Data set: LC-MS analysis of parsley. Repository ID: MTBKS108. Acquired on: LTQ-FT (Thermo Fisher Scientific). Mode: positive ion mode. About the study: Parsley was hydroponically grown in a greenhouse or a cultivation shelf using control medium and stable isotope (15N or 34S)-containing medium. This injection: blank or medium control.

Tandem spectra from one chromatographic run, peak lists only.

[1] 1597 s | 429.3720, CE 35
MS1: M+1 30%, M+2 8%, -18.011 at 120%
165.097 <8>  195.140 <6>  207.079 <8>  216.975 <6>  219.267 <5>  221.043 <9>  235.210 <16>  239.200 <12>  243.265 <14>  260.321 <7>  267.316 <6>  301.202 <5>  318.998 <5>  341.059 <9>  353.383 <13>  359.391 <6>  371.377 <27>  387.974 <21>  391.294 <5>  410.354 <13>  411.391 <100>  414.054 <22>

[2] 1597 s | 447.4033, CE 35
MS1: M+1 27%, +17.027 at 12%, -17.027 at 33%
159.069 <12>  195.027 <15>  196.939 <8>  255.087 <20>  260.158 <11>  312.869 <20>  321.978 <9>  370.319 <8>  374.067 <10>  383.154 <9>  384.318 <16>  400.796 <9>  406.498 <15>  411.500 <61>  417.365 <27>  419.892 <12>  429.309 <100>  431.204 <19>  440.919 <24>

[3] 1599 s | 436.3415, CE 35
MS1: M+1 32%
173.126 <2>  279.069 <4>  390.986 <100>  395.745 <2>  401.090 <3>  418.253 <6>

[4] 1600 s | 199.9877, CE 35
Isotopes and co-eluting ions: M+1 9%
82.892 <3>  158.915 <100>  172.069 <3>  176.782 <3>  182.004 <6>

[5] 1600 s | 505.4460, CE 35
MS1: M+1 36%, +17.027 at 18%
175.035 <28>  273.786 <17>  301.359 <28>  311.354 <21>  313.057 <100>  352.424 <60>  425.789 <21>  463.070 <42>  487.057 <40>

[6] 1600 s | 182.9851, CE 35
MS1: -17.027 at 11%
97.887 <6>  100.066 <3>  104.877 <45>  107.040 <4>  111.108 <4>  137.070 <10>  137.993 <10>  138.932 <23>  152.898 <6>  154.988 <21>  159.816 <67>  165.012 <100>

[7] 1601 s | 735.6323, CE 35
467.929 <48>  691.043 <100>  716.601 <27>

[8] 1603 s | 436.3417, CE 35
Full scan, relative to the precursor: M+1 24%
149.094 <6>  226.951 <2>  391.093 <100>  394.990 <4>  407.869 <2>  411.406 <2>  419.458 <3>

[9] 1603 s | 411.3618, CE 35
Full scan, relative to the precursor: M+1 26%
128.017 <6>  143.019 <5>  146.898 <8>  149.060 <6>  154.947 <7>  156.954 <16>  158.937 <19>  161.117 <6>  177.157 <17>  190.866 <5>  197.138 <7>  203.175 <14>  212.197 <8>  224.754 <13>  245.220 <5>  253.291 <20>  271.195 <10>  295.331 <6>  313.249 <9>  339.385 <6>  348.233 <7>  370.218 <23>  374.812 <7>  382.807 <6>  383.440 <28>  393.438 <100>  394.142 <9>  395.877 <65>  396.989 <6>  399.173 <27>  401.998 <6>

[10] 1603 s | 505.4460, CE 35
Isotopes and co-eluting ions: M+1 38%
251.310 <21>  255.170 <35>  311.378 <12>  313.306 <54>  384.063 <17>  460.431 <17>  487.274 <100>  488.484 <12>  496.414 <27>

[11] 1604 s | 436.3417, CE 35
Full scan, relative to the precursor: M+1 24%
283.062 <8>  289.970 <8>  332.983 <4>  391.232 <39>  392.162 <100>  396.065 <5>  419.343 <35>  428.891 <13>

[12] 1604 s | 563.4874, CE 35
283.350 <45>  313.194 <100>  324.291 <48>  371.172 <96>  405.736 <32>  457.916 <39>  518.915 <81>  527.669 <43>  544.545 <64>  545.403 <68>

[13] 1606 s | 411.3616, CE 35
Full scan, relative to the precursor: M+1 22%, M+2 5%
159.169 <30>  161.116 <59>  171.132 <22>  172.970 <22>  181.112 <35>  200.888 <22>  211.242 <27>  229.172 <79>  231.106 <25>  233.266 <32>  253.274 <100>  271.303 <27>  324.871 <20>  331.280 <25>  353.309 <37>  365.434 <40>  367.420 <43>  369.977 <77>  384.016 <73>  390.185 <53>  391.394 <77>  396.057 <85>  397.054 <64>

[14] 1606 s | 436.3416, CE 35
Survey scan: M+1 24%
149.030 <6>  177.117 <6>  279.894 <3>  367.223 <4>  391.122 <36>  392.134 <100>  407.661 <3>  419.346 <28>  427.435 <5>

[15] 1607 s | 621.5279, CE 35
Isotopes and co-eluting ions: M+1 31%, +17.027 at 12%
313.303 <56>  429.895 <66>  574.664 <92>  600.433 <100>

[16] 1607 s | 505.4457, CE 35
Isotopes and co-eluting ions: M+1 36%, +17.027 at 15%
233.098 <72>  254.991 <30>  313.268 <100>  429.490 <41>  460.310 <20>  464.075 <12>  477.495 <22>  482.365 <17>  487.518 <36>

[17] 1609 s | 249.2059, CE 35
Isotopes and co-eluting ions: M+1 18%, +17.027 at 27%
95.014 <4>  101.049 <8>  114.926 <37>  116.991 <13>  152.970 <2>  172.948 <100>  175.050 <11>  193.200 <4>  206.850 <5>  221.233 <2>  231.074 <21>

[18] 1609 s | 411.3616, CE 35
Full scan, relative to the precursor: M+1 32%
149.183 <5>  157.037 <20>  160.971 <7>  163.100 <4>  177.216 <7>  182.985 <4>  189.121 <6>  213.092 <9>  229.223 <5>  231.180 <4>  233.068 <4>  257.268 <9>  257.957 <4>  267.116 <5>  288.243 <4>  301.096 <5>  310.323 <10>  327.225 <6>  337.356 <4>  351.355 <6>  353.311 <4>  364.198 <3>  367.038 <10>  369.943 <19>  375.359 <9>  383.355 <9>  393.468 <100>  396.111 <17>

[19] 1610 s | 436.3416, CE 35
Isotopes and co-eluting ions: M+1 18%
145.075 <6>  148.839 <7>  200.976 <4>  262.018 <4>  391.282 <59>  392.224 <100>  393.687 <6>  397.002 <4>  415.251 <8>  419.414 <19>  427.926 <4>

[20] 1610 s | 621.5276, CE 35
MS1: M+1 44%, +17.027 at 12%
254.974 <57>  310.308 <41>  313.095 <100>  366.241 <25>  371.178 <35>  383.021 <50>  574.872 <47>  584.726 <32>

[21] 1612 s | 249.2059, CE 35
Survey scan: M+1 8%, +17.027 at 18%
114.873 <28>  116.868 <11>  172.982 <100>  174.996 <6>  203.185 <4>  231.038 <19>  232.773 <3>

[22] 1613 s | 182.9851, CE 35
141.864 <100>

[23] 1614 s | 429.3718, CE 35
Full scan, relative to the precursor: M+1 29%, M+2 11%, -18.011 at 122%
124.956 <3>  136.977 <3>  155.021 <3>  175.167 <6>  187.137 <5>  235.040 <13>  257.194 <6>  285.303 <13>  289.307 <18>  323.395 <12>  327.401 <12>  340.110 <5>  341.273 <8>  371.399 <11>  388.238 <3>  392.115 <6>  393.280 <47>  399.177 <17>  411.443 <100>  414.019 <10>  415.173 <5>  421.219 <6>

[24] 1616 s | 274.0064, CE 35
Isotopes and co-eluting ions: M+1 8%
145.009 <12>  159.119 <10>  161.989 <8>  195.128 <10>  233.081 <56>  250.980 <28>  255.250 <100>  256.217 <67>

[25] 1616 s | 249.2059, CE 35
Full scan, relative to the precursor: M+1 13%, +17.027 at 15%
101.078 <5>  114.939 <29>  117.042 <13>  123.002 <3>  135.016 <3>  173.078 <100>  174.905 <5>  189.039 <3>  193.140 <3>  221.053 <6>  221.869 <3>  231.047 <16>  232.865 <4>

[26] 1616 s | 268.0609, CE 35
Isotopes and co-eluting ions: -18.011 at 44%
95.080 <5>  111.037 <9>  122.961 <5>  139.064 <12>  156.864 <3>  169.042 <5>  173.083 <6>  182.150 <10>  196.151 <16>  197.957 <6>  204.217 <5>  210.106 <5>  211.145 <7>  212.201 <64>  214.082 <4>  221.132 <6>  223.818 <7>  225.127 <24>  226.852 <100>  231.238 <8>  240.093 <14>  244.929 <13>  248.939 <5>  250.074 <88>  252.205 <14>  253.061 <11>  259.019 <8>

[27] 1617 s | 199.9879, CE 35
82.948 <4>  97.891 <4>  112.041 <3>  157.099 <2>  158.822 <100>  181.089 <6>  182.039 <7>

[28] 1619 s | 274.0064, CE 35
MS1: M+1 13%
215.081 <15>  231.202 <23>  233.029 <100>  244.218 <17>  245.299 <10>

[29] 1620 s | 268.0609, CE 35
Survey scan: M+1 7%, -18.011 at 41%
96.965 <4>  122.936 <8>  151.050 <7>  181.891 <5>  195.901 <7>  197.248 <20>  212.036 <25>  223.159 <5>  226.995 <69>  234.199 <5>  238.140 <3>  240.111 <4>  244.929 <5>  249.832 <100>  251.958 <4>  252.921 <5>

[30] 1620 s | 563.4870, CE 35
177.113 <27>  254.737 <19>  309.373 <27>  313.195 <100>  324.385 <67>  325.336 <67>  370.696 <42>  463.357 <21>  465.360 <21>  487.349 <19>  493.583 <31>  503.889 <19>  516.979 <30>  545.609 <40>

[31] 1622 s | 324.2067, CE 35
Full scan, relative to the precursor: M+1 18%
212.135 <3>  268.173 <100>  283.072 <2>

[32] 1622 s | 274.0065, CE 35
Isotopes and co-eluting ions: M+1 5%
145.036 <15>  203.099 <34>  213.234 <15>  228.216 <15>  229.042 <20>  230.975 <34>  232.942 <100>  255.265 <68>  256.270 <26>

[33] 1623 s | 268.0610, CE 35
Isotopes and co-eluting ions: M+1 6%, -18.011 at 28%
80.893 <14>  94.959 <7>  109.059 <7>  136.980 <14>  190.096 <9>  193.925 <7>  196.027 <6>  212.214 <48>  222.065 <5>  223.934 <7>  227.016 <100>  239.263 <13>  244.763 <23>  249.230 <46>  250.062 <25>  253.160 <10>  265.063 <5>

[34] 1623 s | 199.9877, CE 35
93.110 <2>  97.929 <4>  155.181 <2>  158.855 <100>  182.110 <3>

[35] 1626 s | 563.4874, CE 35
250.911 <52>  278.302 <85>  290.968 <63>  338.318 <51>  370.451 <45>  462.728 <82>  501.519 <68>  516.906 <97>  545.494 <100>

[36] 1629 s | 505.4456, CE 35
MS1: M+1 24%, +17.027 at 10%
254.716 <58>  313.086 <84>  389.245 <100>  393.131 <30>

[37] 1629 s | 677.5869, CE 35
205.969 <32>  633.873 <29>  659.620 <100>

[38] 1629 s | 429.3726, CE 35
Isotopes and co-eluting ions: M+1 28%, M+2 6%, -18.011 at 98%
129.061 <5>  158.960 <3>  176.151 <3>  207.139 <7>  217.091 <7>  233.290 <6>  235.127 <12>  267.306 <9>  269.187 <3>  274.710 <4>  275.338 <7>  276.252 <5>  299.318 <4>  319.032 <2>  369.414 <11>  371.313 <8>  373.307 <7>  383.198 <4>  393.448 <25>  399.915 <3>  400.945 <2>  411.435 <100>  412.222 <7>  419.800 <2>

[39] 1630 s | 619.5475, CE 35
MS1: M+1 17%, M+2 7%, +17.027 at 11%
202.992 <25>  311.101 <63>  385.171 <44>  556.613 <34>  572.754 <31>  601.787 <100>

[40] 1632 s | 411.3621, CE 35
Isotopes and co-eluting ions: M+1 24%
121.006 <8>  145.073 <23>  149.150 <14>  153.070 <5>  157.169 <8>  173.010 <8>  201.088 <7>  202.962 <15>  209.083 <13>  211.108 <16>  230.876 <4>  253.031 <32>  296.109 <7>  311.249 <8>  327.330 <28>  337.978 <7>  367.112 <14>  369.842 <45>  393.414 <100>  394.832 <7>  396.041 <25>
